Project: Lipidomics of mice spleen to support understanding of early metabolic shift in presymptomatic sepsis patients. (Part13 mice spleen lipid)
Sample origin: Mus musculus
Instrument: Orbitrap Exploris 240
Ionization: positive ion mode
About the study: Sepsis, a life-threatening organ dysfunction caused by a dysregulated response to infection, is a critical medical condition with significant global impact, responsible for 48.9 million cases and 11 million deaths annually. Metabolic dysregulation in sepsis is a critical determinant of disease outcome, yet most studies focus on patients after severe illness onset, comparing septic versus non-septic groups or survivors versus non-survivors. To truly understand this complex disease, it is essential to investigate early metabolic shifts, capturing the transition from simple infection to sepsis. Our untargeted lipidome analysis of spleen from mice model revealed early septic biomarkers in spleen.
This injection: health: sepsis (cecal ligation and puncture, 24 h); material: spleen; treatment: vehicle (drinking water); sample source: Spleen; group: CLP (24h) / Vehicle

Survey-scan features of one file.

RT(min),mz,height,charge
15.00,1274.429,5.1e5,1
15.01,1383.401,3.9e5,1
15.01,1382.398,2.7e5,-
15.04,1403.263,1.2e6,-
15.04,1405.261,3.1e5,1
15.05,1041.282,1.0e6,1
15.05,1040.281,8.8e5,-
15.05,1296.350,5.4e5,-
15.05,1139.446,3.7e5,1
15.05,1138.443,3.0e5,-
15.07,1454.329,7.8e5,1
15.07,1299.345,5.1e5,1
15.07,804.235,2.9e5,-
15.08,1364.436,9.9e5,1
15.08,1378.445,9.1e5,1
15.08,1297.347,7.4e5,-
15.08,804.738,4.9e5,2
15.08,1337.201,4.1e5,-
15.08,1377.440,3.6e5,-
15.08,652.661,3.2e5,1
15.08,1352.409,2.9e5,1
15.08,359.029,2.7e5,-
15.09,1456.328,1.2e6,1
15.09,838.671,4.5e5,-
15.09,806.235,3.6e5,2
15.09,355.070,3.1e5,-
15.10,920.311,5.1e5,1
15.10,839.671,4.4e5,-
15.10,1306.311,3.2e5,1
15.11,1339.304,1.2e6,1
15.11,1396.364,5.0e5,1
15.11,1395.367,3.5e5,-
15.12,1248.250,1.7e6,1
15.12,1352.345,9.3e5,1
15.12,1298.346,6.3e5,-
15.12,1253.247,5.9e5,1
15.12,1409.416,4.3e5,-
15.12,1279.367,3.9e5,1
15.12,1408.414,3.0e5,-
15.15,1233.383,3.0e5,1
15.17,1491.007,8.2e5,1
15.18,1110.360,6.2e5,1
15.18,1489.320,4.9e5,-
15.19,1440.990,1.1e6,1
15.19,1491.316,4.4e5,1
15.20,990.273,3.6e5,2
15.20,1476.339,3.2e5,-
15.21,1038.357,1.5e6,1
15.21,757.649,2.9e5,-
15.21,590.624,2.9e5,1
15.22,1471.960,1.2e6,1
15.22,1449.980,7.4e5,1
15.22,1348.448,3.9e5,1
15.22,670.634,3.8e5,1
15.22,936.822,3.2e5,1
15.23,675.591,4.5e5,1
15.23,1493.934,2.9e5,1
15.26,841.246,1.2e6,2
15.27,1356.309,4.7e5,-
15.29,1438.457,6.2e5,1
15.29,1490.318,5.4e5,-
15.29,1279.333,2.7e5,1
15.30,1452.462,9.2e5,1
15.30,1493.022,7.2e5,1
15.30,1451.458,3.9e5,-
15.30,1488.319,3.4e5,-
15.31,1212.464,3.2e5,1
15.31,1188.284,3.1e5,1
15.32,1115.300,6.6e5,1
15.32,1114.298,5.2e5,-
15.32,712.645,4.6e5,1
15.32,1353.388,2.8e5,1
15.33,717.600,2.8e5,1
15.34,1426.368,5.3e5,1
15.36,1027.784,7.6e5,2
15.36,1027.283,3.5e5,-
15.37,994.330,2.9e5,1
15.41,1443.006,6.2e5,1
15.43,878.256,3.3e6,2
15.43,1128.316,2.9e6,1
15.43,1366.404,1.9e6,1
15.43,1184.378,5.6e5,1
15.43,1423.467,3.4e5,1
15.46,1112.375,9.5e5,1
15.46,1473.975,9.2e5,1
15.46,1451.996,3.6e5,1
15.48,1495.037,1.1e6,1
15.48,623.002,3.9e5,2
15.48,756.702,3.8e5,1
15.49,1064.793,7.5e5,2
15.50,1064.292,3.3e5,-
15.54,1230.421,2.2e6,1
15.54,1286.483,2.8e5,1
15.56,1190.315,3.5e5,1
15.58,961.818,4.9e5,1
15.58,481.413,3.5e5,2
15.62,1441.423,1.4e6,1
15.62,1440.423,9.4e5,-
15.64,1101.303,2.9e5,2
15.65,1202.334,2.0e6,1
